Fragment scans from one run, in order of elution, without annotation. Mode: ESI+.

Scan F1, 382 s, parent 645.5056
345.239;9999
346.245;1534
346.273;2092
347.274;418
642.498;210
643.481;208

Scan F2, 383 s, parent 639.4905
321.212;1675
322.212;366
337.099;519
339.223;9276
340.227;2101
341.218;289
357.233;9999
358.233;1649
375.186;315
375.243;4794
376.252;425
380.250;400
639.490;9179

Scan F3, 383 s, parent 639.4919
321.209;1399
322.217;441
337.107;386
337.228;254
338.120;242
339.222;8940
340.224;1688
341.206;411
345.243;216
357.232;9999
358.233;1539
359.241;259
362.238;220
375.243;4741
376.248;738
377.249;237
639.489;8295

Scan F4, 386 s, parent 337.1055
76.043;786
110.977;138
119.018;146
119.089;255
190.984;218
217.116;153
265.256;138
279.115;160
280.169;247
284.939;131
289.151;204
301.261;153
311.229;167
312.140;226
334.939;189
335.103;182
335.185;298
337.105;9999

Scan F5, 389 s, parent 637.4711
321.240;932
337.106;8793
337.209;3005
338.113;1644
339.225;570
343.007;515
343.222;8915
344.226;1404
355.215;9989
356.223;2073
357.229;998
359.207;614
373.227;9877
374.233;1009
375.232;757
621.479;603
635.458;9999
637.473;3816

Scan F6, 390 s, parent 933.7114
337.207;1034
343.224;5786
344.224;345
355.217;4592
356.220;905
373.227;3176
374.231;821
635.459;9999
636.462;3818
637.466;1034
638.465;219
641.473;660

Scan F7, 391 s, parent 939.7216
343.223;9999
344.226;2013
345.229;262
355.217;323
373.226;303
635.460;409
636.463;462
637.463;424
641.476;2971
642.480;1295
643.481;254

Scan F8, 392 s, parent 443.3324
85.032;1089
128.111;402
130.027;402
136.075;670
142.950;754
145.045;586
155.013;553
156.076;419
165.093;871
182.078;720
266.150;569
355.214;620
358.190;469
373.232;435
400.226;503
441.262;503
441.376;1122
443.335;9999

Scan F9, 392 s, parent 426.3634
85.030;3047
112.077;244
124.037;244
144.101;420
185.185;260
186.055;260
191.179;235
339.213;327
355.211;235
356.217;294
357.233;386
358.228;302
363.127;235
373.197;260
373.234;940
403.113;353
424.343;764
426.358;9999

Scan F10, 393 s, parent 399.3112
85.030;4858
85.106;450
86.041;660
88.041;480
133.100;420
137.053;405
145.059;540
189.094;465
216.975;450
283.265;465
339.221;615
341.276;989
361.305;465
376.256;525
383.325;644
388.263;600
397.319;765
399.312;9999

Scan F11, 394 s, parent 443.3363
99.990;288
109.103;288
124.938;357
136.077;1542
153.085;288
165.089;529
182.082;1036
183.087;368
268.249;288
300.261;334
340.229;414
373.224;472
374.221;288
385.299;610
441.007;334
441.354;575
441.393;322
443.331;9999

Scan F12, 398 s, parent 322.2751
114.922;8744
153.156;7182
182.991;9058
191.023;6561
197.111;7182
275.155;7496
293.942;9999
319.224;5624
320.241;6561

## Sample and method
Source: Homo sapiens
Mass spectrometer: impact
Run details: method: C18 reverse phase, ESI positive, Maxis Impact HD; clinical group: healthy; time: day 0; material: feces; extract: ethanol-water (9:1)
Project: Malawi Legume Study
